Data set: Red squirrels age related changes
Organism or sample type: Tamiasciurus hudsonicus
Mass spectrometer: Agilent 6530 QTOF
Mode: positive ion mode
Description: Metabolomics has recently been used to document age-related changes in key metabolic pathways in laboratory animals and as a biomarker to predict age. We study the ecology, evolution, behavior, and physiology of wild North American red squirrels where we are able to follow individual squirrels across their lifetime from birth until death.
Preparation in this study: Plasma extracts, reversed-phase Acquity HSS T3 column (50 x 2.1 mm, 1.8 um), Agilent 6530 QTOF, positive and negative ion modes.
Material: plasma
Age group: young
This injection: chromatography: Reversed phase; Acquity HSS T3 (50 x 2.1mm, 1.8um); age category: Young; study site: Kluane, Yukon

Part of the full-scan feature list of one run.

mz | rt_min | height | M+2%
504.306 | 22.05 | 6.3e4 | 5
568.337 | 22.05 | 3.4e4 | 8
500.275 | 22.05 | 2.2e4 | -
291.647 | 22.05 | 1.9e4 | -
502.294 | 22.06 | 5.0e4 | -
279.194 | 22.08 | 4.2e4 | -
416.374 | 22.09 | 5.1e4 | -
337.235 | 22.10 | 9.9e4 | 4
321.240 | 22.10 | 8.7e4 | -
429.320 | 22.10 | 6.6e4 | -
253.180 | 22.10 | 2.9e4 | -
275.163 | 22.10 | 2.3e4 | -
281.247 | 22.10 | 2.2e4 | -
311.258 | 22.10 | 1.9e4 | -
473.345 | 22.10 | 6.9e4 | -
279.648 | 22.11 | 6.6e4 | -
517.371 | 22.11 | 3.7e4 | -
542.323 | 22.12 | 4.6e5 | -
539.313 | 22.12 | 5.1e4 | -
798.976 | 22.12 | 2.6e4 | -
520.341 | 22.14 | 2.9e6 | 6
544.340 | 22.16 | 5.7e5 | 5
568.339 | 22.16 | 4.8e4 | -
997.625 | 22.17 | 9.3e4 | -
566.322 | 22.17 | 5.6e4 | -
478.294 | 22.18 | 2.3e5 | 4
502.295 | 22.18 | 9.2e4 | 5
526.295 | 22.18 | 1.9e4 | -
991.674 | 22.19 | 1.1e5 | 17
500.276 | 22.19 | 2.9e4 | -
973.627 | 22.19 | 2.6e4 | -
496.341 | 22.20 | 9.2e5 | 5
518.323 | 22.20 | 1.5e5 | -
527.308 | 22.20 | 2.0e4 | -
267.647 | 22.20 | 2.8e4 | -
508.340 | 22.21 | 5.4e4 | -
279.647 | 22.22 | 3.2e4 | 4
463.304 | 22.22 | 2.8e4 | -
507.331 | 22.23 | 3.7e4 | -
323.256 | 22.23 | 2.2e4 | -
551.355 | 22.25 | 3.6e4 | 9
546.361 | 22.25 | 8.0e4 | -
595.382 | 22.25 | 3.0e4 | -
387.252 | 22.26 | 1.1e5 | -
125.986 | 22.26 | 4.6e4 | -
365.269 | 22.26 | 3.2e4 | -
321.240 | 22.26 | 2.7e4 | -
84.960 | 22.26 | 2.2e4 | -
347.259 | 22.26 | 2.1e4 | -
143.959 | 22.26 | 2.0e4 | -
363.251 | 22.27 | 2.8e4 | -
639.408 | 22.27 | 2.4e4 | 12
518.323 | 22.29 | 5.0e5 | -
515.313 | 22.29 | 6.1e4 | -
267.648 | 22.29 | 5.9e4 | -
496.341 | 22.30 | 3.1e6 | 5
762.976 | 22.30 | 3.0e4 | -
991.673 | 22.31 | 2.3e6 | 20
949.625 | 22.33 | 2.2e4 | 16
522.357 | 22.34 | 2.6e5 | -
454.294 | 22.34 | 4.5e4 | -
480.309 | 22.35 | 3.2e4 | -
540.320 | 22.35 | 2.0e4 | -
546.356 | 22.36 | 5.5e5 | 6
568.338 | 22.37 | 1.6e5 | -
484.436 | 22.37 | 2.9e4 | 6
292.655 | 22.37 | 2.8e4 | -
504.310 | 22.38 | 2.7e4 | -
570.356 | 22.39 | 1.2e5 | 7
592.338 | 22.39 | 5.5e4 | -
125.986 | 22.39 | 3.8e4 | -
143.959 | 22.39 | 2.2e4 | -
528.321 | 22.40 | 3.0e4 | -
280.655 | 22.41 | 6.3e4 | -
289.641 | 22.41 | 1.9e4 | -
544.339 | 22.42 | 4.7e5 | -
541.328 | 22.42 | 5.2e4 | -
802.000 | 22.42 | 2.5e4 | -
550.315 | 22.42 | 2.3e4 | -
522.357 | 22.43 | 2.6e6 | 6
480.310 | 22.45 | 2.4e5 | -
502.292 | 22.46 | 4.0e4 | -
970.672 | 22.46 | 2.0e4 | 24
548.370 | 22.47 | 2.6e4 | -
367.190 | 22.50 | 2.7e4 | 43
518.323 | 22.50 | 2.1e4 | -
572.370 | 22.50 | 3.0e4 | 10
594.350 | 22.50 | 2.3e4 | 15
510.356 | 22.52 | 7.6e5 | 4
532.339 | 22.52 | 4.6e5 | 5
377.267 | 22.52 | 2.1e5 | 4
355.284 | 22.52 | 4.2e4 | -
274.655 | 22.52 | 3.5e4 | -
529.329 | 22.52 | 2.4e4 | -
512.465 | 22.53 | 4.7e4 | 5
365.267 | 22.53 | 4.0e4 | -
482.362 | 22.55 | 7.9e4 | -
548.373 | 22.56 | 3.8e5 | 6
504.344 | 22.56 | 5.4e4 | -
293.663 | 22.56 | 2.6e4 | -
415.284 | 22.56 | 2.3e4 | -
570.355 | 22.57 | 3.3e5 | -
317.179 | 22.57 | 4.8e4 | -
473.326 | 22.57 | 2.0e4 | -
351.256 | 22.57 | 2.0e4 | -
558.354 | 22.57 | 1.9e4 | -
279.232 | 22.58 | 2.4e5 | 3
335.152 | 22.58 | 5.8e4 | 41
475.340 | 22.58 | 4.0e4 | -
261.221 | 22.58 | 3.2e4 | -
595.404 | 22.58 | 2.8e4 | -
546.355 | 22.60 | 6.9e5 | -
420.776 | 22.60 | 3.9e4 | -
524.373 | 22.60 | 1.1e6 | 6
543.344 | 22.60 | 3.2e4 | -
536.371 | 22.61 | 2.4e4 | -
482.327 | 22.62 | 3.9e4 | -
998.703 | 22.62 | 1.9e4 | -
415.320 | 22.64 | 2.0e4 | -
508.377 | 22.65 | 1.4e5 | -
530.360 | 22.65 | 1.0e5 | -
125.986 | 22.65 | 4.2e4 | -
353.268 | 22.65 | 3.2e4 | -
269.227 | 22.65 | 3.2e4 | -
282.279 | 22.65 | 2.6e4 | -
143.959 | 22.65 | 2.6e4 | -
184.985 | 22.65 | 2.1e4 | 42
441.300 | 22.66 | 9.8e4 | -
419.317 | 22.66 | 2.6e4 | -
964.660 | 22.66 | 2.4e4 | 23
281.663 | 22.67 | 5.7e4 | -
805.023 | 22.68 | 2.6e4 | 10
524.372 | 22.70 | 2.6e6 | 6
482.325 | 22.71 | 8.8e4 | 5
552.330 | 22.72 | 2.5e4 | -
805.525 | 22.72 | 2.1e4 | -
543.343 | 22.73 | 5.3e4 | -
421.783 | 22.74 | 2.2e4 | -
546.354 | 22.75 | 2.5e6 | 5
305.248 | 22.75 | 3.2e4 | -
379.283 | 22.75 | 6.4e5 | 4
357.300 | 22.75 | 4.3e4 | -
339.289 | 22.75 | 2.1e4 | -
572.370 | 22.76 | 6.6e5 | 10
550.388 | 22.76 | 4.7e5 | 10
281.248 | 22.76 | 4.1e4 | -
455.319 | 22.76 | 3.2e4 | -
496.347 | 22.76 | 2.0e4 | -
508.345 | 22.77 | 2.5e4 | -
542.324 | 22.77 | 2.0e4 | -
599.434 | 22.78 | 3.8e4 | 19
631.453 | 22.78 | 2.5e4 | -
560.370 | 22.79 | 3.3e5 | 6
337.168 | 22.79 | 7.6e4 | 39
319.195 | 22.79 | 5.8e4 | -
477.355 | 22.79 | 4.5e4 | -
466.330 | 22.83 | 7.9e4 | -
393.298 | 22.83 | 4.1e4 | -
488.312 | 22.83 | 2.1e4 | -
508.375 | 22.83 | 2.0e4 | -
143.959 | 22.84 | 3.3e4 | -
538.388 | 22.85 | 2.8e5 | 6
184.985 | 22.85 | 2.9e4 | 35
532.374 | 22.88 | 6.0e5 | 6
510.392 | 22.88 | 2.2e5 | -
468.346 | 22.88 | 1.7e5 | -
469.338 | 22.88 | 9.8e4 | -
490.328 | 22.88 | 6.7e4 | -
470.336 | 22.88 | 2.4e4 | -
354.196 | 22.88 | 2.0e4 | 45
395.221 | 22.89 | 7.5e4 | 41
336.222 | 22.89 | 3.1e4 | -
518.325 | 22.89 | 2.3e4 | -
379.219 | 22.89 | 2.2e4 | -
295.195 | 22.90 | 3.6e4 | -
431.315 | 22.90 | 3.7e4 | 14
143.959 | 22.92 | 3.1e4 | -
184.985 | 22.92 | 2.6e4 | -
125.986 | 22.93 | 4.6e4 | -
306.276 | 22.93 | 2.3e4 | -
84.960 | 22.93 | 2.1e4 | -
380.210 | 22.95 | 8.7e4 | 39
879.741 | 22.95 | 2.6e4 | 25
339.184 | 22.95 | 2.0e4 | 39
378.203 | 22.95 | 2.0e4 | -
321.211 | 22.96 | 8.3e4 | -
546.355 | 22.96 | 7.4e4 | 7
603.466 | 22.96 | 5.6e4 | 16
310.311 | 22.96 | 5.1e4 | -
364.207 | 22.96 | 4.9e4 | 11
283.263 | 22.96 | 3.9e4 | -
327.228 | 22.96 | 3.8e4 | -
332.292 | 22.96 | 3.5e4 | -
615.457 | 22.96 | 3.2e4 | -
518.324 | 22.96 | 2.3e4 | -
362.236 | 22.96 | 2.2e4 | -
381.297 | 22.97 | 8.1e4 | -
613.443 | 22.97 | 2.5e4 | -
574.386 | 22.98 | 8.0e5 | 6
552.404 | 22.98 | 3.8e5 | 6
812.543 | 22.98 | 2.4e4 | -
293.249 | 23.01 | 3.9e5 | -
315.230 | 23.01 | 8.7e4 | 3
261.221 | 23.01 | 2.9e4 | -
166.101 | 23.02 | 2.6e4 | -
335.257 | 23.06 | 1.3e5 | -
365.202 | 23.07 | 2.5e4 | -
413.268 | 23.13 | 4.1e5 | 4
365.246 | 23.13 | 2.9e5 | 4
343.264 | 23.13 | 1.2e5 | 3
191.109 | 23.13 | 1.9e4 | -
391.285 | 23.14 | 7.4e4 | -
803.544 | 23.14 | 6.1e4 | 17
783.576 | 23.15 | 1.0e5 | 15
393.298 | 23.16 | 1.2e6 | 4
763.606 | 23.16 | 2.1e5 | 13
371.316 | 23.16 | 1.8e5 | 4
319.264 | 23.17 | 6.8e5 | 3
341.246 | 23.17 | 1.7e5 | -
179.109 | 23.17 | 5.7e4 | -
287.237 | 23.17 | 5.1e4 | -
338.237 | 23.17 | 4.6e4 | -
336.290 | 23.17 | 3.1e4 | -
326.237 | 23.19 | 2.3e4 | -
167.109 | 23.20 | 6.8e4 | -
314.237 | 23.20 | 5.6e4 | -
187.622 | 23.20 | 2.0e4 | -
295.264 | 23.21 | 2.9e5 | 2
263.237 | 23.21 | 4.5e4 | -
317.246 | 23.21 | 2.4e4 | -
323.226 | 23.24 | 3.4e4 | -
879.741 | 23.24 | 2.5e4 | -
407.256 | 23.24 | 2.2e4 | -
613.445 | 23.24 | 2.0e4 | -
423.253 | 23.25 | 6.6e4 | 39
364.253 | 23.25 | 2.4e4 | -
360.325 | 23.30 | 3.1e5 | 3
338.343 | 23.30 | 1.8e5 | 3
580.434 | 23.31 | 7.4e4 | 8
602.416 | 23.31 | 5.0e4 | -
408.242 | 23.31 | 2.3e4 | 39
367.261 | 23.35 | 9.4e4 | -
345.279 | 23.35 | 3.2e4 | 5
343.261 | 23.36 | 4.1e4 | -
321.279 | 23.37 | 7.9e4 | -
180.117 | 23.37 | 2.1e4 | -
175.622 | 23.40 | 4.9e4 | -
441.298 | 23.44 | 2.4e4 | -
297.280 | 23.50 | 7.5e4 | 3
188.630 | 23.50 | 3.0e4 | -
168.117 | 23.50 | 3.1e4 | -
594.450 | 23.50 | 2.3e4 | -
316.253 | 23.50 | 2.2e4 | -
879.742 | 23.57 | 3.5e4 | 25
125.986 | 23.58 | 7.6e4 | -
184.985 | 23.58 | 4.5e4 | -
84.960 | 23.60 | 3.4e4 | -
485.361 | 23.61 | 1.5e5 | 6
445.369 | 23.61 | 4.4e4 | 6
145.955 | 23.62 | 2.2e4 | -
675.545 | 23.68 | 7.7e4 | 11
697.526 | 23.68 | 5.8e4 | 9
168.982 | 23.69 | 3.6e4 | -
608.466 | 23.71 | 3.7e4 | 8
630.448 | 23.71 | 2.8e4 | 9
701.560 | 23.76 | 1.1e5 | 12
723.542 | 23.76 | 8.3e4 | 12
370.257 | 23.76 | 2.3e4 | -
800.529 | 23.78 | 2.9e4 | 19
778.538 | 23.78 | 2.8e4 | 21
721.586 | 23.80 | 4.3e4 | -
743.569 | 23.80 | 2.9e4 | 12
143.959 | 23.81 | 5.5e4 | -
671.575 | 23.84 | 5.4e4 | -
689.561 | 23.86 | 1.9e5 | 10
711.542 | 23.86 | 1.4e5 | 9
364.258 | 23.86 | 2.4e4 | -
469.367 | 23.90 | 3.0e5 | 6
429.374 | 23.91 | 1.2e5 | 6
754.538 | 23.91 | 4.9e4 | 13
189.638 | 23.91 | 2.3e4 | -
425.340 | 23.93 | 2.3e4 | -
804.552 | 23.94 | 1.1e5 | 15
730.539 | 23.95 | 8.1e4 | 12
826.538 | 23.95 | 5.0e4 | -
752.521 | 23.95 | 4.7e4 | -
742.539 | 23.96 | 2.2e4 | 15
780.556 | 23.99 | 6.1e5 | 13
802.538 | 23.99 | 3.0e5 | -
409.754 | 23.99 | 6.2e4 | -
799.535 | 23.99 | 2.1e4 | 15
803.033 | 24.00 | 2.1e4 | -
854.570 | 24.05 | 2.3e4 | -
725.558 | 24.08 | 2.3e5 | 11
371.767 | 24.08 | 2.9e4 | -
400.765 | 24.08 | 1.9e4 | -
722.547 | 24.09 | 3.1e4 | -
703.576 | 24.10 | 1.2e6 | 11
371.265 | 24.10 | 6.7e4 | -
830.568 | 24.12 | 7.6e4 | 15
852.552 | 24.12 | 3.1e4 | -
768.554 | 24.15 | 4.8e4 | 15
828.553 | 24.15 | 1.9e5 | -
422.762 | 24.15 | 3.9e4 | -
806.570 | 24.16 | 6.2e5 | 14
766.535 | 24.17 | 2.1e4 | -
744.554 | 24.18 | 9.3e4 | 12
756.556 | 24.21 | 7.6e5 | 12
778.537 | 24.25 | 1.4e5 | -
729.591 | 24.25 | 4.3e4 | 12
397.754 | 24.25 | 2.6e4 | -
125.986 | 24.28 | 4.6e4 | -
143.959 | 24.28 | 3.3e4 | -
184.985 | 24.28 | 2.7e4 | 39
168.982 | 24.28 | 2.2e4 | 4
84.960 | 24.28 | 2.0e4 | -
732.554 | 24.29 | 4.1e4 | 13
804.552 | 24.30 | 1.8e5 | -
410.762 | 24.30 | 3.6e4 | -
727.572 | 24.30 | 2.1e4 | -
705.591 | 24.31 | 9.0e4 | 11
770.570 | 24.31 | 4.0e4 | -
806.570 | 24.35 | 6.4e5 | -
828.552 | 24.35 | 1.5e5 | -
422.762 | 24.35 | 2.7e4 | -
832.586 | 24.35 | 1.3e5 | 17
854.567 | 24.35 | 3.0e4 | -
717.592 | 24.36 | 5.5e4 | 12
830.564 | 24.37 | 5.2e4 | -
808.584 | 24.38 | 2.3e5 | 13
782.571 | 24.40 | 1.3e6 | 14
758.571 | 24.50 | 1.4e6 | 13
780.553 | 24.51 | 1.8e5 | -
770.570 | 24.51 | 3.6e4 | -
398.762 | 24.51 | 2.7e4 | -
792.586 | 24.52 | 2.9e4 | 21
830.568 | 24.54 | 1.2e5 | 22
808.587 | 24.55 | 7.2e5 | 15
746.571 | 24.56 | 2.2e4 | 13
784.586 | 24.61 | 1.4e6 | 14
742.548 | 24.62 | 4.5e4 | 13
806.568 | 24.63 | 1.8e5 | -
411.769 | 24.64 | 2.9e4 | -
820.585 | 24.65 | 2.3e4 | -
125.986 | 24.66 | 2.6e4 | -
753.588 | 24.66 | 2.1e4 | -
731.608 | 24.67 | 1.8e5 | 11
808.587 | 24.69 | 4.3e5 | -
830.568 | 24.69 | 4.3e4 | -
369.352 | 24.70 | 1.3e5 | 4
766.574 | 24.70 | 7.7e4 | -
834.602 | 24.71 | 2.5e5 | 15
768.590 | 24.71 | 9.8e4 | 13
856.583 | 24.71 | 2.1e4 | -
796.587 | 24.72 | 3.5e5 | 15
818.569 | 24.73 | 3.3e4 | -
792.587 | 24.73 | 2.6e4 | -
734.571 | 24.74 | 2.5e5 | 11
756.555 | 24.75 | 2.8e4 | -
810.602 | 24.76 | 3.3e5 | 14
832.582 | 24.77 | 5.5e4 | -
772.587 | 24.78 | 4.7e5 | 14
794.569 | 24.78 | 7.9e4 | -
784.587 | 24.82 | 1.0e6 | 14
806.568 | 24.82 | 1.6e5 | -
411.769 | 24.83 | 2.4e4 | -
768.591 | 24.84 | 9.0e4 | 13
757.621 | 24.86 | 2.4e4 | -
744.591 | 24.88 | 6.0e4 | 13
760.587 | 24.91 | 1.4e6 | 13
782.569 | 24.93 | 2.2e5 | -
399.770 | 24.93 | 3.7e4 | -
780.577 | 24.94 | 2.1e4 | -
794.606 | 24.98 | 2.4e5 | 14
816.586 | 24.98 | 5.3e4 | 20
834.602 | 24.99 | 4.8e5 | 19
856.583 | 24.99 | 1.2e5 | 19
436.777 | 24.99 | 2.2e4 | -
125.986 | 25.00 | 3.3e4 | -
143.959 | 25.01 | 2.0e4 | -
792.572 | 25.01 | 3.6e4 | -
752.559 | 25.01 | 2.1e4 | 18
808.583 | 25.02 | 9.0e4 | -
770.605 | 25.02 | 8.6e4 | 17
798.600 | 25.02 | 2.8e4 | 22
745.618 | 25.02 | 2.6e4 | 13
832.583 | 25.04 | 9.8e4 | -
810.602 | 25.06 | 1.1e6 | 15
786.602 | 25.19 | 1.4e6 | 14
744.554 | 25.20 | 5.0e4 | 11
810.600 | 25.21 | 1.5e5 | -
726.543 | 25.21 | 1.9e4 | -
808.584 | 25.22 | 2.0e5 | -
832.584 | 25.23 | 2.4e4 | -
836.616 | 25.24 | 8.2e4 | -
412.778 | 25.24 | 3.7e4 | -
858.599 | 25.25 | 2.0e4 | 40
774.603 | 25.29 | 1.1e5 | 14
796.597 | 25.29 | 4.1e4 | -
758.600 | 25.29 | 2.0e4 | 33
